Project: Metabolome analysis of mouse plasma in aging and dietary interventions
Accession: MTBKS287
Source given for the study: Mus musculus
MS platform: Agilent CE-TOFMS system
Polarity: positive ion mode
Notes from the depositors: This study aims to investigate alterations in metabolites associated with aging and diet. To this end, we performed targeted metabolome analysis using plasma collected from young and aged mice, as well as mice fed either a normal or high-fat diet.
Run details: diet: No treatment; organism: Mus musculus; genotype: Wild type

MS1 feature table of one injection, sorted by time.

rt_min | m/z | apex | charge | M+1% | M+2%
25.07 | 67.200 | 3.2e3 | - | - | -
25.09 | 65.883 | 1.1e4 | - | - | -
25.09 | 67.026 | 3.3e3 | - | - | -
25.09 | 457.352 | 3.3e3 | - | - | -
25.09 | 67.219 | 3.2e3 | - | - | -
25.12 | 64.980 | 2.6e3 | - | - | -
25.15 | 66.230 | 8.2e3 | - | - | -
25.15 | 153.031 | 7.1e3 | - | - | -
25.16 | 135.027 | 3.5e3 | - | - | -
25.16 | 84.962 | 3.2e3 | - | - | -
25.17 | 116.996 | 5.9e3 | - | - | -
25.17 | 165.014 | 2.8e3 | - | - | -
25.18 | 66.549 | 4.9e3 | - | - | -
25.18 | 67.238 | 3.0e3 | - | - | -
25.19 | 64.018 | 3.2e3 | - | - | -
25.20 | 107.072 | 3.9e3 | - | - | -
25.21 | 66.587 | 4.8e3 | - | - | -
25.22 | 66.160 | 1.3e4 | - | - | -
25.25 | 66.502 | 5.2e3 | - | - | -
25.26 | 425.213 | 6.6e3 | - | - | -
25.26 | 93.049 | 3.3e3 | - | - | -
25.27 | 66.207 | 9.9e3 | - | - | -
25.28 | 66.024 | 8.7e3 | - | - | -
25.28 | 64.019 | 3.5e3 | - | - | -
25.29 | 66.484 | 5.4e3 | - | - | -
25.29 | 67.025 | 3.3e3 | - | - | -
25.30 | 67.228 | 2.8e3 | - | - | -
25.35 | 66.277 | 7.3e3 | - | - | -
25.35 | 162.995 | 3.6e3 | - | - | -
25.37 | 66.738 | 4.1e3 | - | - | -
25.37 | 182.033 | 3.1e3 | - | - | -
25.38 | 66.521 | 5.1e3 | - | - | -
25.38 | 147.041 | 3.2e3 | - | - | -
25.39 | 107.072 | 3.6e3 | - | - | -
25.39 | 297.245 | 2.9e3 | - | - | -
25.42 | 65.827 | 1.2e4 | - | - | -
25.42 | 116.996 | 4.9e3 | - | - | -
25.42 | 66.634 | 4.7e3 | - | - | -
25.43 | 68.075 | 2.7e3 | - | - | -
25.47 | 97.216 | 2.6e3 | - | - | -
25.48 | 83.149 | 2.7e3 | - | - | -
25.49 | 425.219 | 7.1e3 | - | - | -
25.51 | 162.995 | 3.6e3 | - | - | -
25.52 | 66.465 | 5.8e3 | - | - | -
25.53 | 66.206 | 9.0e3 | - | - | -
25.53 | 153.035 | 6.7e3 | - | - | -
25.53 | 68.019 | 4.3e3 | - | - | -
25.56 | 55.037 | 1.1e4 | - | - | -
25.56 | 93.052 | 2.9e3 | - | - | -
25.57 | 64.016 | 3.4e3 | - | - | -
25.61 | 425.212 | 6.5e3 | - | - | -
25.62 | 165.063 | 5.7e3 | - | - | -
25.62 | 66.719 | 4.1e3 | - | - | -
25.63 | 68.022 | 4.4e3 | - | - | -
25.63 | 182.033 | 3.5e3 | - | - | -
25.63 | 66.992 | 3.4e3 | - | - | -
25.65 | 93.049 | 3.4e3 | - | - | -
25.66 | 66.168 | 1.3e4 | - | - | -
25.70 | 135.027 | 3.0e3 | - | - | -
25.71 | 153.031 | 7.1e3 | - | - | -
25.73 | 116.996 | 5.7e3 | - | - | -
25.73 | 93.052 | 3.2e3 | - | - | -
25.75 | 67.294 | 2.8e3 | - | - | -
25.76 | 83.149 | 2.9e3 | - | - | -
25.77 | 107.072 | 3.9e3 | - | - | -
25.82 | 162.990 | 5.0e3 | - | - | -
25.88 | 66.024 | 9.0e3 | - | - | -
25.88 | 67.025 | 3.4e3 | - | - | -
25.89 | 67.167 | 3.4e3 | - | - | -
25.92 | 66.160 | 1.3e4 | - | - | -
25.93 | 68.023 | 4.0e3 | - | - | -
25.93 | 83.149 | 2.9e3 | - | - | -
25.95 | 311.254 | 5.0e3 | - | - | -
25.98 | 135.027 | 3.1e3 | - | - | -
26.00 | 153.031 | 6.8e3 | - | - | -
26.02 | 73.064 | 6.8e3 | - | - | -
26.05 | 68.072 | 2.6e3 | - | - | -
26.07 | 64.980 | 2.6e3 | - | - | -
26.08 | 66.728 | 4.1e3 | - | - | -
26.09 | 66.028 | 9.1e3 | - | - | -
26.09 | 66.653 | 4.3e3 | - | - | -
26.10 | 153.035 | 6.3e3 | - | - | -
26.11 | 68.998 | 5.8e3 | - | - | -
26.11 | 66.582 | 4.9e3 | - | - | -
26.12 | 66.160 | 1.3e4 | - | - | -
26.12 | 65.855 | 1.1e4 | - | - | -
26.12 | 66.955 | 3.6e3 | - | - | -
26.12 | 64.018 | 3.2e3 | - | - | -
26.17 | 66.230 | 8.5e3 | - | - | -
26.19 | 55.037 | 1.1e4 | - | - | -
26.19 | 425.220 | 6.8e3 | 1 | 25 | -
26.20 | 68.021 | 4.2e3 | - | - | -
26.21 | 385.291 | 2.8e3 | - | - | -
26.23 | 116.996 | 5.0e3 | - | - | -
26.25 | 68.072 | 2.7e3 | - | - | -
26.28 | 83.149 | 2.8e3 | - | - | -
26.31 | 68.080 | 2.7e3 | - | - | -
26.35 | 66.230 | 8.6e3 | - | - | -
26.35 | 297.239 | 3.1e3 | - | - | -
26.36 | 425.219 | 6.9e3 | - | - | -
26.36 | 116.996 | 5.0e3 | - | - | -
26.36 | 66.841 | 3.7e3 | - | - | -
26.36 | 93.049 | 2.8e3 | - | - | -
26.39 | 66.380 | 6.3e3 | - | - | -
26.39 | 66.418 | 6.2e3 | - | - | -
26.41 | 55.037 | 1.1e4 | - | - | -
26.43 | 66.160 | 1.3e4 | - | - | -
26.45 | 66.446 | 5.7e3 | - | - | -
26.48 | 66.785 | 4.0e3 | - | - | -
26.49 | 65.855 | 1.1e4 | - | - | -
26.52 | 65.874 | 1.1e4 | - | - | -
26.53 | 153.031 | 7.1e3 | - | - | -
26.53 | 162.995 | 4.0e3 | - | - | -
26.53 | 93.049 | 3.2e3 | - | - | -
26.55 | 67.190 | 3.3e3 | - | - | -
26.57 | 66.874 | 3.7e3 | - | - | -
26.60 | 153.035 | 6.6e3 | - | - | -
26.60 | 66.756 | 4.0e3 | - | - | -
26.62 | 66.347 | 6.7e3 | - | - | -
26.62 | 297.245 | 2.8e3 | - | - | -
26.66 | 162.990 | 4.8e3 | - | - | -
26.67 | 66.024 | 9.3e3 | - | - | -
26.70 | 66.493 | 5.3e3 | - | - | -
26.70 | 182.033 | 3.4e3 | - | - | -
26.71 | 66.851 | 3.8e3 | - | - | -
26.72 | 68.018 | 4.0e3 | - | - | -
26.75 | 64.018 | 3.2e3 | - | - | -
26.75 | 93.052 | 3.2e3 | - | - | -
26.75 | 165.014 | 2.6e3 | - | - | -
26.76 | 65.991 | 9.0e3 | - | - | -
26.78 | 97.171 | 6.7e3 | - | - | -
26.78 | 97.203 | 4.2e3 | - | - | -
26.78 | 83.149 | 2.8e3 | - | - | -
26.79 | 66.315 | 6.9e3 | - | - | -
26.81 | 425.212 | 6.2e3 | - | - | -
26.82 | 107.069 | 3.7e3 | - | - | -
26.82 | 385.291 | 2.6e3 | - | - | -
26.85 | 67.238 | 2.8e3 | - | - | -
26.88 | 67.314 | 2.6e3 | - | - | -
26.89 | 107.072 | 3.8e3 | - | - | -
26.90 | 65.967 | 9.5e3 | - | - | -
26.90 | 413.323 | 4.1e3 | - | - | -
26.90 | 162.995 | 3.9e3 | - | - | -
26.90 | 93.049 | 2.8e3 | - | - | -
26.96 | 153.031 | 7.2e3 | - | - | -
26.96 | 66.662 | 4.5e3 | - | - | -
26.98 | 311.261 | 4.3e3 | - | - | -
26.98 | 64.975 | 2.6e3 | - | - | -
26.99 | 65.878 | 1.1e4 | - | - | -
26.99 | 162.990 | 4.6e3 | - | - | -
27.00 | 66.404 | 6.1e3 | - | - | -
27.00 | 87.081 | 2.7e3 | - | - | -
27.01 | 68.071 | 2.8e3 | - | - | -
27.02 | 311.254 | 5.1e3 | - | - | -
27.02 | 66.907 | 3.5e3 | - | - | -
27.06 | 66.851 | 3.6e3 | - | - | -
27.09 | 93.052 | 3.1e3 | - | - | -
27.10 | 68.023 | 4.1e3 | - | - | -
27.11 | 66.196 | 1.3e4 | - | - | -
27.11 | 153.035 | 6.7e3 | - | - | -
27.11 | 162.995 | 4.0e3 | - | - | -
27.12 | 116.996 | 5.4e3 | - | - | -
27.17 | 68.019 | 3.9e3 | - | - | -
27.18 | 66.361 | 6.9e3 | - | - | -
27.19 | 107.069 | 3.7e3 | - | - | -
27.21 | 65.892 | 1.1e4 | - | - | -
27.22 | 67.209 | 3.2e3 | - | - | -
27.25 | 66.521 | 5.0e3 | - | - | -
27.26 | 66.643 | 4.5e3 | - | - | -
27.29 | 66.587 | 4.8e3 | - | - | -
27.31 | 66.024 | 9.2e3 | - | - | -
27.31 | 66.230 | 8.5e3 | - | - | -
27.31 | 66.827 | 3.6e3 | - | - | -
27.31 | 135.023 | 3.4e3 | - | - | -
27.32 | 162.991 | 4.3e3 | - | - | -
27.32 | 97.202 | 2.6e3 | - | - | -
27.33 | 66.799 | 3.8e3 | - | - | -
27.35 | 425.213 | 6.1e3 | - | - | -
27.36 | 65.865 | 1.1e4 | - | - | -
27.36 | 64.017 | 3.6e3 | - | - | -
27.36 | 67.190 | 3.3e3 | - | - | -
27.37 | 68.023 | 4.2e3 | - | - | -
27.39 | 67.275 | 2.8e3 | - | - | -
27.39 | 84.959 | 2.7e3 | - | - | -
27.40 | 107.069 | 3.9e3 | - | - | -
27.40 | 135.023 | 3.3e3 | - | - | -
27.40 | 182.038 | 3.1e3 | - | - | -
27.41 | 385.291 | 2.7e3 | - | - | -
27.43 | 55.037 | 1.1e4 | - | - | -
27.43 | 66.761 | 3.9e3 | - | - | -
27.45 | 107.072 | 3.9e3 | - | - | -
27.45 | 66.785 | 3.9e3 | - | - | -
27.49 | 65.743 | 1.4e4 | - | - | -
27.49 | 83.149 | 2.7e3 | - | - | -
27.50 | 67.025 | 3.3e3 | - | - | -
27.53 | 66.258 | 8.5e3 | - | - | -
27.57 | 66.024 | 9.2e3 | - | - | -
27.59 | 67.242 | 2.8e3 | - | - | -
27.60 | 385.291 | 3.0e3 | - | - | -
27.61 | 66.295 | 7.3e3 | - | - | -
27.63 | 67.171 | 3.5e3 | - | - | -
27.63 | 135.023 | 3.1e3 | - | - | -
27.65 | 162.995 | 4.2e3 | - | - | -
27.67 | 66.390 | 6.1e3 | - | - | -
27.67 | 67.342 | 2.7e3 | - | - | -
27.68 | 66.493 | 5.6e3 | - | - | -
27.68 | 66.889 | 3.4e3 | - | - | -
27.69 | 107.069 | 3.9e3 | - | - | -
27.71 | 68.076 | 3.1e3 | - | - | -
27.71 | 93.052 | 3.0e3 | - | - | -
27.72 | 162.991 | 4.1e3 | - | - | -
27.75 | 66.404 | 6.1e3 | - | - | -
27.75 | 107.072 | 3.7e3 | - | - | -
27.77 | 97.171 | 4.1e3 | - | - | -
27.81 | 147.041 | 3.2e3 | - | - | -
27.83 | 125.039 | 3.2e3 | - | - | -
27.83 | 87.081 | 2.6e3 | - | - | -
27.86 | 66.592 | 4.9e3 | - | - | -
27.86 | 162.995 | 4.4e3 | - | - | -
27.87 | 153.035 | 6.7e3 | - | - | -
27.87 | 135.027 | 3.5e3 | - | - | -
27.88 | 116.991 | 6.0e3 | - | - | -
27.89 | 65.851 | 1.1e4 | - | - | -
27.89 | 68.019 | 4.1e3 | - | - | -
27.92 | 66.172 | 1.3e4 | - | - | -
27.92 | 67.171 | 3.6e3 | - | - | -
27.93 | 311.260 | 4.8e3 | - | - | -
27.93 | 68.071 | 2.7e3 | - | - | -
27.96 | 65.968 | 9.2e3 | - | - | -
27.96 | 425.219 | 6.9e3 | 1 | 28 | -
27.96 | 66.870 | 3.5e3 | - | - | -
27.99 | 67.280 | 2.9e3 | - | - | -
28.00 | 97.170 | 4.1e3 | - | - | -
28.01 | 64.980 | 2.8e3 | - | - | -
28.02 | 66.253 | 8.1e3 | - | - | -
28.05 | 116.996 | 5.2e3 | - | - | -
28.05 | 369.301 | 4.8e3 | - | - | -
28.05 | 84.962 | 3.0e3 | - | - | -
28.06 | 64.018 | 3.6e3 | - | - | -
28.06 | 182.038 | 2.9e3 | - | - | -
28.07 | 66.634 | 4.5e3 | - | - | -
28.08 | 68.021 | 4.0e3 | - | - | -
28.10 | 153.035 | 6.3e3 | - | - | -
28.11 | 297.245 | 2.9e3 | - | - | -
28.12 | 93.049 | 3.2e3 | - | - | -
28.16 | 67.271 | 2.8e3 | - | - | -
28.16 | 267.234 | 2.7e3 | - | - | -
28.16 | 165.014 | 2.6e3 | - | - | -
28.17 | 66.870 | 3.6e3 | - | - | -
28.19 | 66.606 | 4.7e3 | - | - | -
28.19 | 66.903 | 3.6e3 | - | - | -
28.20 | 425.212 | 6.9e3 | - | - | -
28.21 | 55.037 | 1.1e4 | - | - | -
28.21 | 153.035 | 7.1e3 | - | - | -
28.21 | 97.202 | 2.6e3 | - | - | -
28.22 | 107.069 | 3.7e3 | - | - | -
28.27 | 135.027 | 3.1e3 | - | - | -
28.27 | 87.080 | 2.7e3 | - | - | -
28.30 | 153.031 | 7.3e3 | - | - | -
28.30 | 93.049 | 3.1e3 | - | - | -
28.31 | 67.162 | 3.6e3 | - | - | -
28.32 | 66.230 | 8.9e3 | - | - | -
28.33 | 116.996 | 5.2e3 | - | - | -
28.35 | 66.578 | 4.7e3 | - | - | -
28.35 | 66.813 | 3.9e3 | - | - | -
28.36 | 66.343 | 6.4e3 | - | - | -
28.36 | 66.884 | 3.7e3 | - | - | -
28.37 | 182.033 | 3.3e3 | - | - | -
28.39 | 67.166 | 3.6e3 | - | - | -
28.41 | 55.037 | 1.1e4 | - | - | -
28.42 | 66.794 | 3.9e3 | - | - | -
28.42 | 135.024 | 3.1e3 | - | - | -
28.43 | 251.073 | 3.3e3 | - | - | -
28.45 | 66.024 | 8.9e3 | - | - | -
28.45 | 68.022 | 4.2e3 | - | - | -
28.45 | 391.343 | 2.7e3 | - | - | -
28.46 | 147.041 | 3.2e3 | - | - | -
28.46 | 197.229 | 2.6e3 | - | - | -
28.48 | 182.038 | 3.0e3 | - | - | -
28.49 | 64.980 | 2.7e3 | - | - | -
28.50 | 116.996 | 6.3e3 | - | - | -
28.50 | 67.182 | 3.4e3 | - | - | -
28.51 | 65.996 | 8.9e3 | - | - | -
28.52 | 97.171 | 6.4e3 | - | - | -
28.52 | 83.149 | 3.0e3 | - | - | -
28.57 | 311.254 | 5.1e3 | - | - | -
28.58 | 66.455 | 5.6e3 | - | - | -
28.59 | 65.766 | 1.3e4 | - | - | -
28.59 | 425.219 | 6.9e3 | - | - | -
28.59 | 165.063 | 6.9e3 | - | - | -
28.59 | 135.027 | 3.5e3 | - | - | -
28.59 | 179.028 | 3.4e3 | - | - | -
28.59 | 84.962 | 2.8e3 | - | - | -
28.60 | 164.984 | 3.0e3 | - | - | -
28.61 | 66.973 | 3.4e3 | - | - | -
28.61 | 93.051 | 3.2e3 | - | - | -
28.62 | 182.032 | 3.3e3 | - | - | -
28.66 | 65.968 | 9.6e3 | - | - | -
28.66 | 65.996 | 9.1e3 | - | - | -
28.66 | 68.075 | 2.8e3 | - | - | -
28.66 | 64.975 | 2.7e3 | - | - | -
28.69 | 311.260 | 4.0e3 | - | - | -
28.70 | 487.358 | 3.3e3 | - | - | -
28.72 | 66.667 | 4.5e3 | - | - | -
28.72 | 67.257 | 2.8e3 | - | - | -
28.75 | 182.033 | 3.2e3 | - | - | -
28.75 | 64.018 | 3.1e3 | - | - | -
28.80 | 55.037 | 1.1e4 | - | - | -
28.80 | 66.024 | 9.4e3 | - | - | -
28.81 | 66.277 | 7.6e3 | - | - | -
28.82 | 153.031 | 7.0e3 | - | - | -
28.82 | 162.995 | 4.3e3 | - | - | -
28.85 | 66.568 | 5.0e3 | - | - | -
28.85 | 68.071 | 2.6e3 | - | - | -
28.86 | 97.173 | 4.0e3 | - | - | -
28.87 | 64.980 | 2.7e3 | - | - | -
28.89 | 151.095 | 4.9e3 | - | - | -
28.89 | 107.072 | 3.8e3 | - | - | -
28.91 | 487.366 | 2.9e3 | - | - | -
28.91 | 297.239 | 2.8e3 | - | - | -
28.93 | 125.039 | 3.3e3 | - | - | -
28.95 | 97.171 | 8.1e3 | - | - | -
28.95 | 153.035 | 7.1e3 | - | - | -
28.95 | 87.042 | 4.2e3 | - | - | -
28.96 | 66.160 | 1.3e4 | - | - | -
28.96 | 66.230 | 8.6e3 | - | - | -
28.96 | 267.228 | 2.6e3 | - | - | -
28.99 | 66.196 | 1.0e4 | - | - | -
28.99 | 66.029 | 9.3e3 | - | - | -
29.01 | 311.254 | 4.6e3 | - | - | -
29.05 | 153.035 | 6.4e3 | - | - | -
29.05 | 68.017 | 4.1e3 | - | - | -
29.05 | 66.973 | 3.3e3 | - | - | -
29.06 | 93.052 | 3.4e3 | - | - | -
29.08 | 107.073 | 3.5e3 | - | - | -
29.09 | 83.149 | 2.7e3 | - | - | -
29.10 | 65.996 | 9.1e3 | - | - | -
29.10 | 66.328 | 6.7e3 | - | - | -
29.11 | 425.219 | 6.9e3 | 1 | 23 | -
29.12 | 68.022 | 3.8e3 | - | - | -
29.12 | 64.018 | 3.1e3 | - | - | -
29.16 | 487.358 | 3.6e3 | - | - | -
29.16 | 67.181 | 3.3e3 | - | - | -
29.21 | 107.069 | 3.9e3 | - | - | -
29.22 | 97.216 | 2.7e3 | - | - | -
29.25 | 425.212 | 6.5e3 | 1 | 25 | -
29.26 | 68.019 | 4.0e3 | - | - | -
29.27 | 66.676 | 4.5e3 | - | - | -
29.30 | 153.035 | 6.4e3 | - | - | -
29.30 | 162.995 | 4.8e3 | - | - | -
29.31 | 135.027 | 3.2e3 | - | - | -
29.31 | 83.150 | 2.8e3 | - | - | -
29.32 | 66.644 | 4.5e3 | - | - | -
29.33 | 65.784 | 1.4e4 | - | - | -
29.33 | 68.998 | 5.7e3 | - | - | -
29.33 | 66.898 | 3.6e3 | - | - | -
29.36 | 377.329 | 3.0e3 | - | - | -
29.38 | 68.023 | 4.1e3 | - | - | -
29.40 | 67.313 | 3.0e3 | - | - | -
29.41 | 162.990 | 4.3e3 | - | - | -
29.42 | 116.996 | 5.3e3 | - | - | -
29.43 | 425.219 | 6.5e3 | - | - | -
29.45 | 311.254 | 5.2e3 | - | - | -
29.48 | 68.998 | 5.7e3 | - | - | -
29.49 | 182.033 | 3.4e3 | - | - | -
29.49 | 66.968 | 3.4e3 | - | - | -
29.50 | 67.247 | 2.8e3 | - | - | -
29.51 | 66.667 | 4.3e3 | - | - | -
29.51 | 97.212 | 2.6e3 | - | - | -
29.52 | 153.031 | 7.1e3 | - | - | -
29.52 | 135.023 | 3.1e3 | - | - | -
29.53 | 55.037 | 1.0e4 | - | - | -
29.55 | 67.021 | 3.4e3 | - | - | -
29.56 | 425.219 | 6.8e3 | - | - | -
29.57 | 155.031 | 9.5e3 | - | - | -
29.58 | 66.253 | 7.8e3 | - | - | -
29.58 | 267.228 | 2.6e3 | - | - | -
29.61 | 135.027 | 3.5e3 | - | - | -
29.61 | 297.239 | 2.6e3 | - | - | -
29.63 | 385.291 | 2.7e3 | - | - | -
29.63 | 68.072 | 2.6e3 | - | - | -
29.65 | 153.035 | 7.8e3 | - | - | -
29.65 | 116.991 | 6.7e3 | - | - | -
29.65 | 162.991 | 5.9e3 | - | - | -
29.65 | 134.039 | 2.8e3 | - | - | -
29.66 | 182.038 | 3.5e3 | - | - | -
29.66 | 84.962 | 3.2e3 | - | - | -
29.67 | 425.212 | 6.8e3 | - | - | -
29.70 | 66.230 | 8.6e3 | - | - | -
29.71 | 65.888 | 1.0e4 | - | - | -
29.71 | 66.258 | 7.8e3 | - | - | -
29.73 | 66.705 | 4.1e3 | - | - | -
29.73 | 66.794 | 3.9e3 | - | - | -
29.75 | 83.149 | 2.8e3 | - | - | -
29.76 | 65.968 | 9.8e3 | - | - | -
29.79 | 425.220 | 6.5e3 | - | - | -
29.80 | 116.996 | 6.6e3 | - | - | -
29.80 | 165.063 | 5.8e3 | - | - | -
29.81 | 67.266 | 2.8e3 | - | - | -
29.82 | 64.018 | 3.4e3 | - | - | -
